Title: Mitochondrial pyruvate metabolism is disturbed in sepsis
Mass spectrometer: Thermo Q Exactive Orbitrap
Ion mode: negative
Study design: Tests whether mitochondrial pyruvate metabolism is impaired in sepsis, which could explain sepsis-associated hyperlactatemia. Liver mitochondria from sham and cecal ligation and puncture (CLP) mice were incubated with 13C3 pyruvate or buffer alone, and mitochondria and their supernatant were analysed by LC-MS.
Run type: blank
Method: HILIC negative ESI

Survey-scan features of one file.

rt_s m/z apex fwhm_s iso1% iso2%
1489 243.123 3.2e5 5 - -
1489 343.258 4.0e6 18 22 -
1489 184.134 3.4e6 16 - -
1489 266.139 1.9e6 34 16 -
1489 306.181 6.5e5 15 - -
1489 225.132 4.6e5 32 - -
1489 454.280 4.0e5 9 - -
1489 226.152 3.6e5 5 - -
1489 303.199 3.3e5 39 - -
1490 322.159 4.4e5 28 - -
1491 213.149 9.8e5 20 - -
1491 340.175 7.2e5 57 - -
1491 285.254 5.9e5 36 - -
1491 372.238 3.1e5 14 - -
1491 183.102 3.0e5 38 - -
1492 157.100 3.4e5 25 - -
1492 357.310 3.3e5 32 - -
1492 271.154 3.3e5 19 - -
1492 138.092 7.1e5 14 - -
1492 411.122 6.8e5 13 - -
1492 483.307 3.8e5 23 - -
1493 243.171 4.1e6 16 13 -
1493 255.207 6.6e5 21 - -
1493 227.176 3.4e5 64 - -
1493 283.238 1.3e6 21 - -
1493 315.227 6.8e5 41 - -
1493 315.199 3.8e5 47 - -
1494 324.144 9.3e5 14 - -
1494 340.138 8.6e5 13 - -
1494 296.149 1.5e6 27 18 -
1495 312.180 4.0e6 65 17 -
1495 238.108 3.3e6 13 - -
1495 209.118 7.7e5 33 - -
1495 156.106 4.9e5 19 - -
1495 398.126 3.0e5 9 - -
1496 118.927 3.0e5 20 - -
1496 556.361 5.6e5 14 - -
1497 239.111 4.1e5 14 - -
1497 300.208 3.4e5 10 - -
1497 86.061 3.4e5 25 - -
1497 361.196 3.3e5 9 - -
1497 113.024 2.5e6 671 - -
1497 94.981 6.8e5 80 - -
1497 220.097 6.4e5 23 - -
1498 229.163 1.7e6 31 - -
1498 306.133 5.7e5 13 - -
1498 323.196 4.3e5 47 - -
1498 117.925 3.2e5 24 - -
1499 352.156 8.0e5 124 - -
1499 341.206 7.0e5 45 - -
1499 334.177 4.9e5 33 - -
1499 236.096 4.3e5 11 - -
1499 401.328 4.1e5 26 - -
1499 402.296 3.4e5 13 - -
1500 186.077 9.3e5 28 - -
1501 281.194 7.9e6 24 - -
1501 375.277 1.3e6 27 20 33
1501 143.127 3.2e5 18 - -
1501 312.144 3.1e5 32 - -
1501 278.139 3.1e5 32 - -
1501 268.154 4.4e6 28 15 -
1501 211.153 2.4e6 28 - -
1501 510.363 5.3e5 20 - -
1501 237.160 4.4e5 37 - -
1501 152.072 3.7e5 106 - -
1501 172.134 3.6e5 67 - -
1502 347.232 1.6e6 17 24 -
1502 329.207 9.7e5 22 - -
1503 178.124 3.8e5 30 - -
1503 427.317 3.6e5 30 - -
1504 277.191 4.8e5 25 - -
1504 321.180 6.3e5 14 - -
1504 280.183 3.7e5 15 - -
1505 509.360 1.9e6 17 - -
1505 318.182 9.9e5 24 - -
1505 255.171 5.2e5 52 - -
1505 199.145 3.6e5 26 - -
1506 143.108 7.5e6 20 - -
1506 254.175 4.7e6 21 17 -
1506 393.201 3.1e5 12 - -
1506 320.179 3.0e5 18 - -
1506 354.190 3.1e6 13 - -
1506 153.092 7.1e5 31 - -
1506 338.159 3.7e5 12 - -
1506 316.167 3.2e5 17 - -
1507 252.196 1.5e6 36 19 -
1507 253.168 5.3e5 16 - -
1508 144.111 7.6e5 17 - -
1508 356.079 3.9e5 13 - -
1508 114.020 3.2e5 53 - -
1508 131.071 3.1e5 16 - -
1509 413.264 6.1e5 25 - -
1509 282.198 5.7e5 23 - -
1509 225.149 5.3e5 18 - -
1509 407.254 4.6e5 16 - -
1509 355.193 5.4e5 13 - -
1509 187.134 5.0e5 14 - -
1510 401.264 3.6e5 14 - -
1510 325.175 3.2e5 20 - -
1510 295.201 4.7e6 21 - -
